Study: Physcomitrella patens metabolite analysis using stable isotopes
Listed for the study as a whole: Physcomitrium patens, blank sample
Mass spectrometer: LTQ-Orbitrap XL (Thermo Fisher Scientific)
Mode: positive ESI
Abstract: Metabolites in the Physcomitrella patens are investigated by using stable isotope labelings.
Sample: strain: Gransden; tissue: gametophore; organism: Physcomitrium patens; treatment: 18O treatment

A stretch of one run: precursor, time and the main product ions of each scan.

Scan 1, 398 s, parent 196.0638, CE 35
70.0837:8 100.1272:100 108.0296:32 114.1410:50 115.1035:5 134.0725:5 152.0551:51 153.1655:4 173.1756:2 178.0695:7

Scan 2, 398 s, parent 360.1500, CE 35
162.9240:6 180.1143:6 198.1216:6 258.9845:5 276.6943:6 288.9297:16 306.9529:13 324.1859:36 324.8835:100 342.6779:93

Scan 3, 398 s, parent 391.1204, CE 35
133.2121:2 196.0992:100 262.0887:7

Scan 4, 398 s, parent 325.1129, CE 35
97.1113:10 109.1235:6 127.0743:33 145.0527:51 162.9017:100 252.9175:5 258.8677:10 270.9684:40 288.8207:71 306.8852:12

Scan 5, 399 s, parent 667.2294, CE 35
288.7520:10 325.0969:83 384.2278:10 450.8789:11 486.6615:79 504.8458:20 532.8196:28 646.9102:16 648.1862:77 648.9114:100

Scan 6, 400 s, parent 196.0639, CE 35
101.1180:11 108.0998:66 114.1419:100 138.1758:7 152.0588:91 153.1236:6 155.1353:1 177.0775:2 178.1144:12 179.2074:2

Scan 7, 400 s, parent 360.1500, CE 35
162.9728:5 180.0763:5 198.1592:5 276.8673:4 289.0479:13 307.1160:7 324.0609:18 324.8236:100 342.1743:13 342.8766:73

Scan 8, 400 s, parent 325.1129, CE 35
127.0821:28 145.0099:55 162.8663:100 246.9871:4 252.9796:5 258.8362:7 270.9308:40 288.1133:10 288.8665:51 306.8490:10

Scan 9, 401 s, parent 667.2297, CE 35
271.0989:3 277.1508:4 324.9136:51 384.0255:3 486.9792:21 495.3488:6 504.4807:6 505.1146:4 560.9165:3 648.6041:100

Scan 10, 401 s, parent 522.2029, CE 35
324.2801:7 324.8948:45 341.8139:8 342.7322:30 438.3745:6 468.2883:4 485.8295:8 486.6931:35 503.7059:14 504.6671:100

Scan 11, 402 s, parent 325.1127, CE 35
109.1135:5 127.1112:28 145.0296:56 162.9312:100 247.0955:3 252.8311:5 258.7330:7 270.9731:37 288.7759:59 306.9102:6

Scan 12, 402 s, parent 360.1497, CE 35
180.0835:5 198.1163:5 276.7570:5 289.1264:11 306.1090:4 306.9594:10 323.8785:14 324.7456:100 342.1314:14 342.7814:75

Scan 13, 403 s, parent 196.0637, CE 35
100.0932:100 108.0940:30 114.1003:53 134.0731:6 152.1123:46 154.9627:2 173.1147:2 178.1380:8

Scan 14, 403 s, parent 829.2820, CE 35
714.6689:100

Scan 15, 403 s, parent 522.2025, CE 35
324.8062:51 341.9056:6 342.7385:35 438.4373:4 468.7256:5 486.1123:11 486.8018:38 503.4537:10 504.1408:36 504.7910:100

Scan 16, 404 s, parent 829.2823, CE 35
324.3927:12 325.0336:64 485.4208:11 486.7186:100 504.7089:18 648.0208:10 648.6878:48 666.7853:7 809.9849:11 810.7607:75

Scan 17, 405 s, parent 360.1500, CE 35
162.9521:5 180.0640:6 198.2070:5 276.8301:7 288.9221:15 306.8948:12 324.1290:33 324.7861:100 342.1699:17 342.7838:78

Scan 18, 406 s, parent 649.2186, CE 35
270.9420:3 288.8371:15 307.1829:2 325.0675:100 483.9824:3 486.3865:44 486.9988:53 558.9766:6 612.5455:4 613.1564:4

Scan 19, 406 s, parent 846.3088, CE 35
540.1789:26 828.4886:100

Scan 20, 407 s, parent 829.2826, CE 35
270.9306:4 288.8696:6 324.8821:96 485.6729:13 504.6573:12 647.7200:5 648.7445:71 666.9999:6 809.7064:5 810.7308:100

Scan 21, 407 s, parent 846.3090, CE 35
640.0975:60 828.7745:100

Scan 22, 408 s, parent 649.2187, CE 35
246.9710:1 259.0347:2 271.0123:3 288.7532:6 307.0370:2 324.8442:100 427.2682:1 486.1025:5 486.8666:51 502.5453:1

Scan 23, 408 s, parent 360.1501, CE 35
162.9588:4 180.0405:5 198.1072:6 288.8448:14 306.2010:4 307.0131:10 324.0496:20 324.9065:100 341.8654:12 342.7099:84

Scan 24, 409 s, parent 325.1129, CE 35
109.0554:6 127.0269:26 144.9486:47 162.9670:100 258.8931:5 271.1251:33 288.1663:12 288.9220:44 306.3625:6 306.9838:12

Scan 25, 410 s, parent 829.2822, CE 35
288.9325:6 324.8440:89 485.3884:5 486.0390:12 486.6793:100 504.1609:8 648.0709:21 648.8359:57 666.8763:6 810.6481:89

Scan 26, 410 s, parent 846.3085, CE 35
332.0037:70 486.0615:61 487.0654:100 648.6489:74

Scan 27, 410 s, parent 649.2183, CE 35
288.8124:14 306.9975:2 324.9046:100 418.4745:3 450.0107:2 486.0145:7 486.7603:40 584.2320:2 603.2313:2 631.1426:2

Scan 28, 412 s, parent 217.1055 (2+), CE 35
84.1304:4 130.0052:48 152.7137:28 175.1812:12 185.7049:35 208.7438:100 286.2232:6 304.1884:43 305.1837:6 370.2009:4

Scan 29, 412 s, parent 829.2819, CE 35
324.9519:36 432.8853:100 485.9747:54 546.7230:12 648.6826:74 667.0037:99 751.2339:27 755.5456:34 756.1492:32

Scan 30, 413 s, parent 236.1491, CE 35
75.0909:39 85.1003:30 103.0856:19 105.0734:18 131.0114:100 159.1240:29 162.1665:35 179.1531:11 218.1868:59 227.1172:20

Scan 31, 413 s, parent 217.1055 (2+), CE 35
84.1138:4 130.0490:45 152.7098:27 175.1354:9 185.6840:34 208.6948:100 286.1614:5 304.1714:43 305.2794:5 370.2013:6

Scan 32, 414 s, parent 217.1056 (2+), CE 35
84.1603:4 130.0428:46 152.5858:23 175.1009:11 185.7154:36 208.6957:100 286.1791:6 304.1881:47 305.2453:6 370.1979:5

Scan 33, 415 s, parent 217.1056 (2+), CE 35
84.1969:4 130.0622:45 152.6272:25 175.1121:10 185.7145:34 208.6698:100 286.2222:5 304.1815:46 305.2495:5 370.2161:6

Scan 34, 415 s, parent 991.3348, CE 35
487.1416:100

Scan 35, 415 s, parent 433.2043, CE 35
175.1369:9 268.3093:2 286.1907:6 304.1957:100 415.2265:50

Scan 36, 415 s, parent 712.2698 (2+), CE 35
304.2332:13 324.9615:8 415.3070:7 433.1977:100 486.6707:17 648.6074:22 666.5977:11 810.8480:23 972.6470:6 990.5989:4

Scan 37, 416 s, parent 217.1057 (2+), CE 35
84.1302:4 130.0217:45 152.7085:26 175.1827:9 185.7001:35 208.6856:100 286.1768:6 304.1489:44 305.1840:6 370.1835:5

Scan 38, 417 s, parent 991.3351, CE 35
666.8616:98 829.3356:100

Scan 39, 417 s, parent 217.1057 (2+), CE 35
130.0122:43 152.7037:29 175.1374:9 185.5775:28 186.2056:4 208.7203:100 286.1712:5 304.2236:43 305.2721:5 370.1805:5

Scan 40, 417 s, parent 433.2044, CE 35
175.1455:10 268.2273:2 286.1378:5 304.2265:100 415.1724:50

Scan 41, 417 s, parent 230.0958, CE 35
127.0442:6 186.1348:100 212.1115:1

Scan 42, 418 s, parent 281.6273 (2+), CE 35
130.1242:6 152.6893:3 185.7518:4 208.6167:8 209.3193:2 217.2574:100 218.1632:3 250.2369:6 273.2309:19 304.1401:7

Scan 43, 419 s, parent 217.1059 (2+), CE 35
84.2203:4 130.0046:48 152.6736:26 175.1534:11 185.6622:34 200.1812:11 208.6152:100 286.1595:5 304.2403:51 370.2816:6

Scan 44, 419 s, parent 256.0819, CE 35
124.1326:100

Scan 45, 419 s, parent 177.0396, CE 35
95.0803:7 129.0801:8 141.0267:100 158.9300:4

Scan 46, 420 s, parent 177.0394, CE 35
95.1056:9 129.0668:9 141.0357:100 158.9446:4

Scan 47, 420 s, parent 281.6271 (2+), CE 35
130.0724:6 152.7364:2 185.6586:4 208.5871:7 217.1494:100 250.0994:6 273.1298:16 304.1273:7 370.2486:2 433.2709:2

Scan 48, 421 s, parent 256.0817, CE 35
124.1227:100

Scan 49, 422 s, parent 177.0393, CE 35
95.1215:8 129.1099:8 141.0383:100 158.9707:4

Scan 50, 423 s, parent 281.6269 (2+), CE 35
130.0564:5 152.6501:2 185.6773:4 208.6463:8 217.1343:100 250.1318:5 273.0890:16 304.1955:7 370.1780:2 433.1948:2

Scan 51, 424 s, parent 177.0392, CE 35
95.0452:7 129.0862:8 140.9572:100 158.9181:5

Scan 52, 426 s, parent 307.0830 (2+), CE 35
130.0802:83 242.7729:30 269.6630:35 275.5941:45 289.0505:24 298.5393:76 355.0633:100 409.1717:15 484.0891:63 538.2471:18

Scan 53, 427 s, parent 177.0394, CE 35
95.0850:7 129.0648:8 132.9940:1 134.0980:2 141.0722:100 147.0256:1 149.0088:2 158.9945:6

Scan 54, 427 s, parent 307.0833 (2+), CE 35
130.0994:79 242.7735:25 269.5763:28 275.6009:45 289.0850:27 298.5973:85 355.0816:100 409.1200:15 484.0143:66 538.1250:13

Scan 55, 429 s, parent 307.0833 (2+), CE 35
130.0616:80 242.6682:33 269.6368:28 275.5763:44 288.9394:42 298.5587:77 355.0727:100 409.2008:11 484.1109:70 538.1600:12

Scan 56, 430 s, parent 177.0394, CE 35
129.0853:8 131.1254:1 132.9481:5 134.0182:4 140.9894:100 147.1098:5 149.0221:6 159.0460:11 162.8904:1

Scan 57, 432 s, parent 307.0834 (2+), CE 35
130.1133:73 242.5591:22 269.6406:29 275.5945:34 288.9470:77 298.5760:93 355.0710:100 409.1309:14 484.0824:64 538.1696:17

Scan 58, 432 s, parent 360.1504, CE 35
180.1016:9 231.1089:11 244.2166:11 289.0451:10 300.1013:10 306.9114:10 324.0368:21 324.8818:100 350.7021:10 351.7489:12

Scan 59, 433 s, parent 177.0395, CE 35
129.0579:10 131.0990:2 132.9718:10 134.0992:10 141.0347:100 147.1065:11 148.9738:14 154.1262:2 159.0365:18 163.0298:2

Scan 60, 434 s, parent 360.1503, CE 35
162.9741:8 231.2109:8 244.2091:7 288.7976:16 306.2816:8 324.0702:27 324.9229:100 342.1314:50 342.9983:71 350.9262:10
